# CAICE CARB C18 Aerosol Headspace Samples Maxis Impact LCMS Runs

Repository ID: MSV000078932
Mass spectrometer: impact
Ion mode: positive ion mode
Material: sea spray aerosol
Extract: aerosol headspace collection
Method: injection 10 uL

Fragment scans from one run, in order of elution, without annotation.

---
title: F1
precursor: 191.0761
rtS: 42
mz: [104.0490, 119.0606, 120.0628, 131.0609, 132.0649, 133.0733, 145.0767, 146.0822, 173.0719, 173.1083, 174.0749]
i: [6, 26, 2, 100, 13, 3, 27, 6, 25, 16, 4]

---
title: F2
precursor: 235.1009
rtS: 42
mz: [52.9507, 90.9309, 92.0517, 98.9725, 109.9492, 121.0778, 131.0606, 132.0677, 133.0749, 134.1223, 145.0766, 146.0789, 156.0791, 157.0748, 158.0441, 158.0830, 159.0924, 160.0965, 161.0700, 164.0195, 169.0782, 170.0800, 171.0917, 173.1128, 174.0764, 175.0858, 176.0857, 182.7805, 187.0879, 188.0900, 189.1048, 199.0819, 205.0966, 206.1028, 217.1003, 218.1058]
i: [5, 6, 6, 5, 4, 7, 35, 47, 7, 5, 100, 11, 5, 24, 5, 20, 87, 9, 13, 4, 26, 7, 16, 5, 6, 45, 11, 4, 79, 5, 5, 16, 37, 9, 6, 10]

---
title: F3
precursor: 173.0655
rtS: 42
mz: [50.9198, 51.8951, 67.9157, 91.9139, 99.9370, 101.9380, 103.0947, 104.0519, 104.1331, 114.9456, 119.0606, 122.8651, 122.9312, 131.0607, 132.0324, 132.0679, 133.0735, 139.0047, 143.0662, 145.0763, 146.0812, 146.1131, 159.0920]
i: [4, 4, 4, 3, 4, 3, 4, 6, 3, 4, 11, 3, 3, 51, 4, 100, 4, 4, 4, 95, 8, 6, 6]

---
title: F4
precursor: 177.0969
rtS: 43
mz: [78.0755, 85.0664, 88.8681, 91.0903, 92.0520, 98.9716, 104.0536, 116.9812, 117.0436, 118.0525, 119.0590, 120.0634, 131.0604, 132.0677, 133.0730, 135.0452, 142.0647, 143.0583, 144.0664, 145.0760, 146.0833, 157.0785, 158.0852, 159.0924, 160.0948, 161.0963, 168.8581, 175.0850, 175.1232]
i: [4, 3, 3, 3, 4, 5, 8, 3, 3, 9, 20, 6, 62, 95, 18, 3, 3, 6, 6, 31, 4, 3, 10, 100, 12, 3, 4, 4, 63]

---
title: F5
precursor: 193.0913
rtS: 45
mz: [55.9442, 60.0573, 75.9117, 104.0479, 105.0565, 109.0741, 110.8979, 111.0089, 117.0565, 119.0644, 130.9652, 131.0598, 131.9753, 132.0661, 132.9549, 133.0796, 134.0832, 134.9874, 135.0520, 145.0755, 146.0838, 146.9556, 157.0731, 158.0841, 159.0933, 161.0685, 173.0707, 173.1084, 173.1412, 174.0737, 191.0835, 191.1165]
i: [4, 4, 4, 14, 5, 5, 7, 3, 6, 6, 6, 100, 6, 22, 5, 5, 5, 5, 3, 6, 6, 4, 4, 9, 5, 6, 4, 16, 5, 5, 3, 4]

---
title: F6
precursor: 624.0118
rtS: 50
mz: [331.9553, 393.9734, 413.9789, 415.9749, 455.9868, 475.9904, 477.9898, 540.0042, 541.0108, 558.0173, 622.0272]
i: [2, 2, 3, 4, 3, 2, 6, 13, 2, 6, 100]

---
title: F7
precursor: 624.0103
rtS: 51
mz: [331.9530, 351.9633, 393.9738, 455.9921, 475.9961, 477.9931, 540.0049, 558.0151, 622.0286]
i: [3, 2, 3, 3, 2, 4, 12, 3, 100]

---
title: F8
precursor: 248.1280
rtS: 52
mz: [114.9979, 119.0627, 119.0855, 121.0226, 121.9410, 131.0573, 132.0718, 132.8998, 133.0856, 133.9381, 141.0236, 145.0759, 146.0101, 147.0923, 147.1220, 147.9190, 148.0593, 148.0908, 148.9293, 155.0657, 159.0005, 159.0907, 160.0991, 161.1037, 164.0119, 165.9173, 166.9486, 168.9278, 177.1038, 178.1074, 178.9203, 185.0593, 185.9423, 187.0965, 207.0248, 226.9685]
i: [12, 11, 16, 12, 12, 11, 27, 10, 15, 11, 11, 20, 10, 15, 12, 10, 12, 12, 10, 11, 14, 100, 11, 14, 10, 10, 13, 13, 73, 15, 10, 12, 14, 13, 12, 11]

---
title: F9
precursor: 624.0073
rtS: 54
mz: [331.9510, 393.9675, 413.9755, 415.9759, 455.9850, 475.9914, 477.9882, 540.0058, 558.0113, 622.0303]
i: [2, 4, 2, 3, 3, 4, 4, 17, 6, 100]

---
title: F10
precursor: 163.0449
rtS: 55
mz: [51.9237, 56.0810, 90.0306, 91.0336, 91.8966, 93.8861, 103.0481, 103.0683, 110.0032, 116.9745, 117.0444, 118.0365, 118.0485, 119.0599, 122.0287, 127.0170, 127.9601, 131.0612, 132.0681, 133.0665, 134.8324, 135.0535, 139.0232, 141.0092, 145.0064, 145.0397, 145.0738, 146.0443, 146.0808, 161.1060]
i: [4, 3, 9, 3, 5, 4, 3, 4, 4, 3, 49, 4, 4, 3, 4, 4, 4, 11, 36, 11, 4, 4, 3, 5, 3, 100, 23, 12, 7, 20]

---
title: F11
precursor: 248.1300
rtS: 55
mz: [90.9838, 98.9571, 100.9393, 107.1107, 113.1033, 113.8703, 115.0105, 130.9796, 132.0731, 132.9530, 136.0497, 145.0092, 145.0766, 146.0846, 146.9795, 147.0884, 149.9867, 154.0716, 157.0304, 159.0914, 160.0919, 163.0631, 169.0792, 170.9782, 173.0491, 177.1026, 177.1364, 178.1003, 178.1241, 184.0892, 185.0737, 185.1023, 190.0373, 193.0261, 212.0997, 213.0971]
i: [6, 5, 7, 7, 5, 5, 5, 6, 6, 6, 5, 7, 13, 7, 6, 5, 6, 6, 6, 100, 11, 8, 7, 5, 7, 69, 8, 10, 6, 5, 8, 5, 5, 6, 6, 6]

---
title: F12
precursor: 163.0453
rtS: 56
mz: [55.9530, 70.0813, 90.0321, 91.0408, 93.0230, 98.0788, 107.0511, 112.1390, 117.0445, 118.0484, 128.0186, 131.0608, 132.0681, 133.0724, 135.0553, 140.0028, 145.0404, 145.0774, 146.0420, 146.0789, 147.0616, 147.0833, 156.0204, 161.1091, 161.1304]
i: [3, 4, 19, 3, 3, 3, 3, 3, 60, 8, 7, 10, 22, 8, 6, 3, 100, 14, 9, 7, 4, 3, 3, 13, 6]

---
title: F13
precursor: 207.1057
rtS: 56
mz: [79.0060, 84.8701, 91.0522, 101.0133, 102.9957, 104.0438, 107.9191, 116.0666, 117.0521, 118.0685, 119.0594, 128.0460, 129.0513, 131.0607, 132.0632, 132.9548, 133.0733, 134.0669, 136.1032, 137.0467, 138.0823, 140.9503, 145.0120, 145.0768, 146.0794, 149.0724, 159.0885, 163.0215, 163.0911, 169.0724, 170.0746, 177.0483, 187.0882, 187.1209, 188.0933, 189.1147]
i: [5, 8, 7, 7, 10, 6, 7, 5, 7, 8, 8, 6, 6, 8, 7, 7, 9, 6, 7, 6, 7, 8, 9, 100, 13, 7, 12, 12, 7, 6, 6, 7, 6, 10, 8, 8]

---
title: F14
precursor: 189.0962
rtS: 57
mz: [86.1021, 104.0476, 107.0718, 118.0552, 119.0604, 131.0600, 132.0681, 133.0722, 145.0755, 146.0842, 147.0856, 156.0682, 157.0739, 158.0836, 159.0922, 161.1189, 169.0788, 171.0909, 173.1055, 174.1014, 178.0792]
i: [2, 5, 2, 6, 13, 100, 61, 4, 57, 15, 2, 12, 3, 2, 5, 2, 6, 17, 5, 3, 2]

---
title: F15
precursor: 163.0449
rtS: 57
mz: [45.0251, 76.8938, 90.0337, 101.0025, 113.1373, 114.1252, 116.0345, 117.0444, 117.0694, 118.0254, 118.0495, 119.0204, 119.0613, 121.0729, 125.9370, 128.0165, 131.0593, 131.0878, 132.0677, 133.0672, 133.0702, 133.0793, 135.0497, 144.9994, 145.0406, 145.0759, 146.0385, 146.0814, 148.1150, 161.1111]
i: [8, 9, 27, 10, 8, 7, 11, 30, 9, 7, 9, 9, 14, 10, 10, 10, 34, 10, 46, 14, 13, 18, 7, 7, 100, 33, 10, 8, 9, 25]

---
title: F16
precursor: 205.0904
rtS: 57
mz: [55.0625, 59.9279, 62.9377, 92.0150, 102.9271, 108.0205, 116.0528, 116.9854, 119.0585, 121.9663, 130.0677, 131.0589, 132.0698, 133.0758, 138.9812, 140.9575, 141.0118, 143.0666, 144.9711, 145.0760, 146.0217, 146.0645, 158.0365, 158.0765, 158.1090, 159.0918, 160.0966, 173.1062, 173.1775, 185.0945, 187.0862, 188.0948, 189.1007, 205.0923]
i: [5, 4, 4, 4, 4, 4, 9, 4, 10, 4, 6, 34, 24, 4, 4, 4, 4, 5, 4, 22, 4, 4, 5, 4, 5, 100, 17, 15, 4, 4, 46, 11, 9, 9]

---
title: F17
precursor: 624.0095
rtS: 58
mz: [331.9576, 393.9722, 415.9742, 455.9938, 475.9953, 477.9887, 540.0027, 541.0126, 558.0154, 622.0292]
i: [4, 3, 3, 3, 3, 5, 11, 3, 6, 100]

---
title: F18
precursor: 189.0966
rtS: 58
mz: [92.0493, 104.0496, 105.0478, 119.0593, 131.0605, 132.0677, 133.0712, 145.0760, 146.0821, 147.0813, 156.0672, 159.0907, 169.0749, 171.0927, 172.0946, 173.1074]
i: [2, 4, 3, 18, 100, 62, 9, 39, 9, 3, 6, 2, 4, 7, 3, 4]

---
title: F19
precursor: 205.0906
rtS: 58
mz: [104.0511, 121.0094, 131.0603, 132.0678, 133.0727, 145.0772, 158.0855, 159.0923, 160.0946, 187.0877, 188.0912]
i: [2, 2, 21, 20, 4, 4, 4, 100, 12, 49, 5]

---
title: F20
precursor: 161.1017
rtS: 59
mz: [49.0511, 59.0749, 83.9620, 91.9177, 92.0436, 95.0809, 102.0453, 104.0519, 105.0544, 117.0428, 119.0139, 119.0605, 120.0466, 124.9836, 131.0615, 132.0675, 133.0665, 134.0324, 134.0577, 143.0579, 145.0417, 145.0758, 146.0858, 159.0930]
i: [7, 7, 8, 8, 11, 8, 7, 8, 7, 29, 9, 6, 7, 8, 21, 100, 12, 7, 8, 7, 30, 34, 26, 8]

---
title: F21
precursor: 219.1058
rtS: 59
mz: [77.9788, 98.9738, 100.9754, 101.1093, 104.0495, 107.0244, 118.0655, 128.0490, 129.0472, 131.0591, 132.0688, 133.0718, 133.9565, 144.0667, 145.0760, 146.0802, 147.0915, 152.9768, 156.0661, 157.0767, 158.0865, 159.0155, 159.0952, 161.0761, 169.0733, 170.0827, 171.0913, 173.1096, 175.0834, 177.0801, 183.0863, 185.1085, 199.1299, 201.0985, 202.1100, 219.1086]
i: [14, 67, 12, 14, 14, 13, 14, 14, 19, 24, 45, 12, 12, 23, 100, 24, 24, 15, 24, 24, 13, 13, 30, 26, 13, 29, 12, 35, 25, 14, 15, 15, 12, 23, 14, 42]

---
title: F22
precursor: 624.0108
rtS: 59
mz: [269.9350, 331.9477, 413.9798, 455.9933, 477.9880, 540.0038, 541.0103, 558.0113, 622.0292]
i: [3, 4, 3, 3, 4, 16, 2, 7, 100]

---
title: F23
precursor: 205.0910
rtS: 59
mz: [119.0599, 131.0606, 132.0681, 133.0722, 145.0757, 158.0837, 159.0921, 160.0946, 187.0874, 188.0892]
i: [3, 17, 30, 5, 5, 2, 100, 15, 54, 5]

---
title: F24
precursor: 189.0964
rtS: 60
mz: [78.1001, 92.0627, 99.8693, 101.0033, 104.0476, 112.1179, 116.8371, 119.0601, 122.8496, 131.0248, 131.0601, 131.1108, 131.9524, 132.0673, 132.9593, 132.9938, 133.0690, 145.0767, 146.0824, 147.0826, 147.1090, 155.0632, 156.0672, 157.0666, 158.0896, 159.0905, 171.0909, 172.0956, 173.0750, 173.1053, 177.0616]
i: [2, 2, 2, 3, 8, 3, 2, 17, 3, 3, 100, 3, 2, 70, 3, 2, 6, 47, 26, 4, 3, 3, 12, 4, 6, 7, 8, 3, 3, 11, 3]

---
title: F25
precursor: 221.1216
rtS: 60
mz: [122.9598, 124.9791, 131.0592, 132.0661, 133.0737, 138.1525, 143.1760, 144.0678, 145.0237, 145.0762, 147.0963, 156.0655, 156.8986, 157.0729, 158.0784, 159.0996, 160.0616, 160.0975, 161.0716, 170.0833, 171.0848, 172.0983, 173.1077, 174.0741, 174.1141, 175.0836, 176.0945, 181.0317, 183.0896, 185.0647, 185.1053, 186.1111, 189.0962, 190.1073, 203.1196, 219.1139]
i: [12, 14, 43, 84, 31, 14, 12, 34, 13, 83, 24, 35, 12, 18, 31, 19, 13, 13, 17, 37, 24, 68, 100, 14, 18, 24, 19, 12, 12, 12, 68, 21, 12, 13, 24, 22]

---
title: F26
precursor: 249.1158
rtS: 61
mz: [89.0743, 119.0610, 120.0652, 120.1163, 131.0602, 131.9478, 132.0715, 133.0763, 136.0620, 145.0341, 145.0771, 146.9668, 147.1605, 156.0734, 157.0829, 165.9633, 167.9148, 168.9199, 169.0766, 169.1164, 170.0851, 171.0921, 173.0729, 177.1009, 184.1028, 185.1086, 185.9266, 186.1103, 187.1263, 198.0756, 199.1243, 213.1022, 214.1057, 215.1095, 231.1151, 247.1469]
i: [5, 15, 7, 5, 8, 6, 6, 6, 10, 5, 9, 5, 6, 6, 5, 6, 5, 8, 12, 5, 48, 8, 6, 5, 5, 100, 8, 18, 6, 9, 7, 38, 10, 5, 33, 5]

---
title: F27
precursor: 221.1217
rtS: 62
mz: [119.0602, 129.0409, 131.0610, 132.0674, 133.0723, 145.0096, 145.0786, 146.0937, 147.0967, 148.0979, 151.0114, 151.8409, 154.0470, 156.0649, 157.0205, 157.0780, 158.0843, 159.0940, 160.0924, 161.0702, 169.0717, 170.0836, 170.9835, 171.0945, 172.1001, 173.0726, 173.1067, 174.1113, 175.0877, 176.0970, 183.0972, 185.1089, 189.0972, 201.1103, 203.1158, 219.1663]
i: [29, 20, 44, 100, 29, 17, 48, 18, 25, 25, 17, 19, 18, 36, 17, 29, 18, 48, 33, 31, 28, 48, 19, 32, 49, 33, 54, 20, 36, 34, 20, 44, 33, 22, 80, 19]

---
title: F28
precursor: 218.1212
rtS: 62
mz: [75.0684, 89.9360, 98.9743, 113.9679, 119.0598, 120.0688, 124.0094, 131.0582, 132.0675, 132.9616, 136.9140, 141.9318, 142.9523, 143.0643, 145.0749, 146.0785, 147.0900, 148.0955, 157.0776, 158.0798, 159.0927, 160.0502, 160.0932, 161.0712, 161.0917, 169.0779, 170.0808, 171.0982, 173.1084, 174.1128, 182.0927, 183.1040, 185.1008, 190.1141, 201.1357, 203.1131]
i: [13, 16, 30, 13, 14, 14, 13, 27, 70, 15, 14, 18, 16, 19, 41, 19, 100, 20, 13, 23, 55, 13, 27, 20, 13, 20, 14, 13, 81, 20, 13, 13, 16, 13, 14, 14]

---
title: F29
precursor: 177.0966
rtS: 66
mz: [50.0057, 65.0312, 73.0524, 89.1138, 92.0487, 96.9948, 98.9723, 98.9877, 100.9415, 104.0511, 113.0760, 119.0631, 129.0198, 129.0717, 131.0598, 132.0684, 133.0728, 143.0381, 145.0770, 146.0783, 149.1212, 159.0915, 160.1017, 160.9397, 175.0932, 175.1235]
i: [2, 2, 3, 2, 4, 3, 11, 2, 3, 6, 2, 8, 2, 2, 28, 100, 15, 2, 32, 9, 3, 8, 2, 2, 2, 63]

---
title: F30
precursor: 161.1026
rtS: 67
mz: [58.0128, 65.9244, 72.8859, 88.0096, 88.0227, 99.0364, 99.9767, 104.0467, 115.9510, 117.0430, 119.0610, 131.0606, 132.0681, 133.0007, 133.0283, 133.0742, 134.0785, 139.0164, 145.0430, 145.0778, 146.0449, 146.0848, 147.0934, 154.1928]
i: [6, 4, 5, 3, 4, 7, 6, 6, 5, 11, 16, 30, 100, 5, 5, 23, 6, 4, 5, 54, 6, 9, 6, 6]

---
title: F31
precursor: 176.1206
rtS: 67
mz: [98.9755, 104.0462, 118.0573, 119.0589, 131.0603, 132.0680, 133.0725, 134.0797, 143.0702, 145.0752, 146.0825, 147.0849, 159.0925, 160.0976]
i: [3, 2, 2, 12, 27, 100, 12, 3, 3, 22, 7, 3, 4, 2]

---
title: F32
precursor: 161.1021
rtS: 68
mz: [86.9698, 92.0436, 98.9909, 100.9554, 102.0293, 102.9615, 102.9998, 104.0459, 105.0556, 116.9834, 117.0414, 117.0651, 118.0310, 118.0483, 118.0699, 119.0606, 123.0040, 127.9716, 131.0603, 131.9570, 132.0370, 132.0681, 133.0758, 141.0166, 142.0599, 145.0118, 145.0510, 145.0772, 146.0434, 146.0823, 146.1155, 148.0643]
i: [6, 6, 6, 7, 6, 6, 8, 7, 8, 6, 7, 6, 8, 6, 7, 7, 7, 7, 43, 8, 7, 100, 17, 10, 8, 8, 8, 25, 9, 47, 9, 8]

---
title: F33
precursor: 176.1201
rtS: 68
mz: [92.0608, 98.9734, 118.0521, 119.0593, 131.0601, 132.0685, 133.0720, 145.0754, 146.0811, 147.0552, 159.0906]
i: [2, 4, 3, 8, 28, 100, 9, 21, 11, 2, 4]

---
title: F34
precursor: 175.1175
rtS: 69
mz: [119.0599, 131.0601, 132.0686, 133.0705, 145.0762, 146.0821, 147.0883, 159.0893, 173.1065]
i: [12, 35, 100, 10, 13, 6, 2, 4, 3]

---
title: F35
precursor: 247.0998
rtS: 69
mz: [90.0361, 102.9938, 113.9582, 116.9833, 119.0605, 120.0621, 127.9558, 131.9547, 132.0720, 133.0771, 133.0935, 143.0381, 144.0603, 145.0288, 147.0904, 149.9584, 158.0741, 159.0529, 160.0597, 161.0481, 171.0955, 172.1141, 180.0538, 181.0291, 185.0161, 186.1105, 187.0177, 188.0907, 189.0547, 194.0694, 199.1217, 203.1206, 205.0268, 208.9521, 227.1245, 229.1037]
i: [8, 7, 8, 7, 100, 18, 7, 10, 13, 8, 8, 9, 7, 7, 7, 7, 7, 7, 10, 27, 7, 10, 11, 8, 14, 8, 7, 6, 7, 7, 8, 9, 8, 6, 7, 7]

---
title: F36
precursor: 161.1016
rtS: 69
mz: [69.9582, 93.0557, 98.9771, 98.9909, 101.0157, 102.9998, 104.0529, 105.0586, 116.0560, 117.0457, 119.0592, 121.0161, 121.0817, 122.8386, 128.9114, 130.0354, 130.1086, 131.0598, 132.0676, 133.0654, 133.0902, 139.9982, 141.0945, 143.0619, 144.0555, 145.0286, 145.0453, 145.0761, 146.0808]
i: [8, 7, 9, 7, 7, 9, 5, 7, 7, 6, 14, 6, 10, 6, 5, 9, 7, 33, 100, 12, 11, 6, 10, 7, 5, 5, 8, 42, 23]

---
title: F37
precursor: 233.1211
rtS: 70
mz: [57.9477, 97.0609, 113.9575, 119.0613, 120.0685, 124.0382, 124.0871, 125.0504, 129.0175, 132.9572, 132.9812, 133.0742, 142.9523, 145.0389, 145.0538, 145.0784, 149.9704, 157.0831, 159.0916, 162.0694, 169.0338, 171.0960, 172.1031, 182.0768, 183.0979, 185.1027, 187.1191, 188.0321, 191.0450, 199.1224, 216.1331, 217.1292, 217.1546, 223.0520, 231.1158, 231.1763]
i: [11, 17, 10, 44, 17, 14, 11, 11, 11, 45, 14, 12, 11, 17, 10, 10, 10, 12, 100, 12, 11, 20, 14, 11, 11, 12, 11, 14, 12, 11, 12, 12, 12, 12, 11, 11]

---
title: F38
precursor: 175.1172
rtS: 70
mz: [92.0515, 98.9736, 104.0490, 119.0616, 121.0599, 131.0607, 132.0687, 133.0723, 145.0762, 146.0831, 147.0888, 159.0892]
i: [2, 4, 3, 5, 2, 35, 100, 16, 18, 5, 4, 3]

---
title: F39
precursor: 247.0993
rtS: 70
mz: [57.0489, 100.0185, 103.0058, 111.0450, 119.0590, 127.0127, 129.0454, 130.0382, 131.0595, 132.0727, 147.0906, 149.9601, 151.0017, 153.0329, 156.9958, 159.0561, 160.0634, 161.0469, 162.0770, 163.0049, 163.0277, 165.0398, 169.0155, 169.0777, 170.0799, 175.0747, 175.9731, 182.0821, 183.0925, 184.9863, 189.0982, 198.9981, 201.0992, 211.1270, 212.8362, 229.1381]
i: [10, 10, 8, 9, 100, 8, 14, 9, 8, 15, 8, 12, 8, 8, 8, 15, 20, 9, 8, 8, 8, 10, 13, 8, 8, 10, 8, 9, 10, 8, 13, 8, 8, 9, 8, 9]

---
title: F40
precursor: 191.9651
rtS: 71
mz: [58.0098, 80.0489, 93.9846, 98.9711, 103.0402, 107.0739, 114.9472, 116.9231, 117.0543, 119.0590, 119.0877, 128.0548, 130.9697, 131.0597, 132.0678, 132.1032, 132.9608, 133.0772, 134.0762, 141.0211, 142.9588, 144.0722, 145.0381, 145.0774, 149.9625, 157.0755, 158.0868, 160.0929, 170.0073, 170.0410, 173.1078, 173.1827, 174.1100, 175.0300, 181.0237, 187.0316]
i: [11, 14, 7, 9, 9, 9, 10, 7, 8, 27, 9, 9, 8, 63, 93, 9, 15, 19, 10, 8, 12, 8, 7, 9, 14, 7, 25, 8, 8, 8, 100, 7, 16, 10, 9, 16]
